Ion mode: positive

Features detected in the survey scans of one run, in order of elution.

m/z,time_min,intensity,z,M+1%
143.963,0.48,3.2e1,-,-
118.946,0.48,7.6e0,-,-
236.938,0.49,7.1e0,-,-
140.961,0.49,6.6e0,-,-
107.956,0.50,9.1e0,-,-
131.970,0.50,3.0e0,-,-
156.969,0.51,6.1e0,-,-
100.508,0.51,4.1e0,-,-
130.002,0.52,6.1e0,-,-
135.949,0.53,1.4e1,-,-
154.966,0.53,1.4e1,-,-
239.886,0.53,2.0e0,-,-
111.029,0.54,5.1e0,-,-
281.060,0.54,5.1e0,-,-
107.950,0.55,7.1e0,-,-
117.939,0.56,2.2e1,-,-
141.001,0.57,9.1e0,-,-
102.091,0.57,6.1e0,-,-
140.994,0.58,5.0e0,-,-
420.795,0.58,2.0e0,-,-
145.934,0.60,2.4e1,-,-
165.980,0.60,3.0e0,-,-
118.943,0.61,1.0e1,-,-
158.006,0.63,8.1e0,-,-
107.953,0.64,9.3e0,-,-
143.958,0.65,2.0e1,-,-
145.930,0.66,1.9e1,-,-
135.949,0.67,1.0e1,-,-
146.165,0.68,3.4e1,-,-
146.169,0.68,3.3e1,-,-
117.947,0.69,2.6e1,-,-
682.815,0.69,5.1e0,-,-
701.795,0.70,3.2e1,-,-
105.962,0.70,9.8e0,-,-
614.864,0.71,1.8e1,-,-
110.268,0.71,1.7e1,-,-
702.785,0.72,3.3e1,-,-
149.956,0.72,2.5e1,-,-
233.927,0.72,1.3e1,-,-
330.848,0.73,2.7e1,-,-
152.041,0.73,2.6e1,-,-
160.995,0.73,5.1e0,-,-
1016.550,0.79,3.5e1,-,-
1332.392,0.80,2.6e1,-,-
293.150,0.83,2.1e1,-,-
176.106,0.85,1.5e1,-,-
291.135,0.86,1.6e1,-,-
202.951,0.87,1.8e1,-,-
115.043,0.94,2.8e1,-,-
1551.474,0.94,2.4e1,-,-
106.052,0.94,1.6e1,-,-
462.184,0.96,3.4e1,-,-
491.191,0.96,3.3e1,-,-
713.709,0.96,3.0e1,-,-
360.157,0.96,3.1e1,-,-
370.076,0.96,2.3e1,-,-
697.226,0.96,2.1e1,-,-
775.146,0.97,3.3e1,-,-
294.008,0.97,1.5e1,-,-
530.069,0.98,2.0e1,-,-
805.188,0.98,1.9e1,-,-
102.058,0.99,1.1e1,-,-
533.069,1.00,2.3e1,-,-
531.073,1.01,3.3e1,-,-
519.000,1.01,1.1e1,-,-
535.079,1.01,1.0e1,-,-
306.011,1.02,2.0e1,-,-
543.122,1.03,1.9e1,-,-
175.115,1.04,1.4e1,-,-
113.968,1.04,1.2e1,-,-
306.001,1.06,2.5e1,-,-
265.014,1.07,1.7e1,-,-
349.992,1.07,1.3e1,-,-
163.067,1.08,6.1e0,-,-
143.030,1.09,5.1e0,-,-
321.973,1.10,3.1e1,-,-
145.046,1.10,1.3e1,-,-
363.997,1.10,7.1e0,-,-
533.090,1.11,1.1e1,-,-
152.052,1.11,6.0e0,-,-
348.077,1.12,2.2e1,-,-
397.030,1.12,2.2e1,-,-
495.021,1.12,3.0e1,-,-
114.971,1.12,1.1e1,-,-
174.075,1.12,4.1e0,-,-
139.043,1.14,1.4e1,-,-
123.055,1.14,6.2e0,-,-
363.000,1.15,3.4e1,-,-
128.954,1.16,2.3e1,-,-
127.043,1.16,1.7e1,-,-
179.065,1.16,3.0e0,-,-
120.069,1.17,4.1e0,-,-
110.008,1.17,3.0e0,-,-
348.062,1.18,1.6e1,-,-
112.968,1.18,7.1e0,-,-
382.092,1.19,3.4e1,-,-
147.075,1.19,2.7e1,-,-
440.033,1.19,8.1e0,-,-
738.156,1.19,7.1e0,-,-
143.964,1.20,1.5e1,-,-
233.988,1.20,1.1e1,-,-
187.968,1.20,8.1e0,-,-
145.056,1.20,6.1e0,-,-
104.067,1.20,4.1e0,-,-
202.951,1.22,9.1e0,-,-
154.972,1.22,6.1e0,-,-
139.034,1.22,5.6e0,-,-
275.898,1.22,5.1e0,-,-
277.108,1.23,2.8e1,-,-
138.062,1.23,6.1e0,-,-
131.040,1.23,3.0e0,-,-
113.966,1.23,2.6e1,-,-
115.966,1.23,5.1e0,-,-
524.024,1.24,3.0e0,-,-
129.023,1.25,8.1e0,-,-
129.017,1.26,1.1e1,-,-
102.061,1.27,5.1e0,-,-
460.203,1.28,2.4e1,-,-
244.098,1.29,7.1e0,-,-
133.068,1.29,7.0e0,-,-
136.064,1.30,2.7e1,-,-
396.050,1.30,2.6e1,-,-
261.066,1.30,1.9e1,-,-
115.038,1.30,1.8e1,-,-
157.016,1.30,1.2e1,-,-
114.974,1.30,1.1e1,-,-
107.956,1.30,5.1e0,-,-
130.053,1.31,2.9e1,-,-
140.961,1.31,5.2e0,-,-
142.971,1.32,6.1e0,-,-
124.039,1.33,1.9e1,-,-
451.048,1.34,1.9e1,-,-
145.931,1.34,9.7e0,-,-
143.037,1.35,1.8e1,-,-
306.001,1.35,7.6e0,-,-
186.961,1.36,1.7e1,-,-
261.057,1.36,1.4e1,-,-
244.988,1.36,7.4e0,-,-
129.029,1.37,9.0e0,-,-
113.966,1.39,2.9e1,-,-
128.953,1.39,2.0e1,-,-
287.968,1.40,8.5e0,-,-
158.024,1.40,4.1e0,-,-
175.025,1.40,1.5e1,-,-
101.028,1.40,7.1e0,-,-
449.964,1.40,7.1e0,-,-
135.024,1.40,6.1e0,-,-
104.053,1.41,2.1e1,-,-
189.045,1.41,1.2e1,-,-
570.065,1.41,6.1e0,-,-
348.069,1.43,2.6e1,-,-
118.945,1.43,6.1e0,-,-
147.074,1.44,1.1e1,-,-
117.934,1.44,8.1e0,-,-
102.052,1.44,5.1e0,-,-
182.960,1.45,8.1e0,-,-
358.965,1.45,5.1e0,-,-
137.047,1.46,7.1e0,-,-
102.052,1.46,5.1e0,-,-
227.019,1.47,2.5e1,-,-
113.023,1.49,3.2e1,-,-
442.996,1.49,2.2e1,-,-
111.006,1.49,2.1e1,-,-
104.109,1.49,1.5e1,-,-
147.028,1.50,2.6e1,-,-
126.050,1.50,1.4e1,-,-
181.988,1.50,4.1e0,-,-
335.949,1.51,3.1e1,-,-
263.958,1.51,3.0e1,-,-
287.977,1.51,2.5e1,-,-
332.151,1.51,8.1e0,-,-
427.009,1.51,5.1e0,-,-
106.057,1.51,3.0e0,-,-
279.575,1.51,3.0e0,-,-
201.959,1.51,3.5e1,-,-
589.073,1.51,1.1e1,-,-
203.075,1.52,4.1e0,-,-
147.085,1.53,5.1e0,-,-
556.142,1.53,4.1e0,-,-
114.976,1.54,1.4e1,-,-
145.930,1.54,1.0e1,-,-
285.959,1.54,6.1e0,-,-
322.582,1.55,1.3e1,-,-
115.041,1.56,8.5e0,-,-
223.066,1.56,3.0e0,-,-
153.049,1.56,7.1e0,-,-
100.507,1.57,3.0e0,-,-
158.000,1.58,5.1e0,-,-
117.934,1.59,9.0e0,-,-
332.136,1.60,5.1e0,-,-
155.011,1.61,1.0e1,-,-
278.573,1.61,9.1e0,-,-
348.063,1.61,9.0e0,-,-
162.078,1.61,3.0e0,-,-
208.942,1.61,2.0e0,-,-
233.961,1.62,5.3e0,-,-
226.966,1.62,4.1e0,-,-
142.965,1.62,7.1e0,-,-
211.969,1.63,2.9e1,-,-
143.959,1.63,2.3e1,-,-
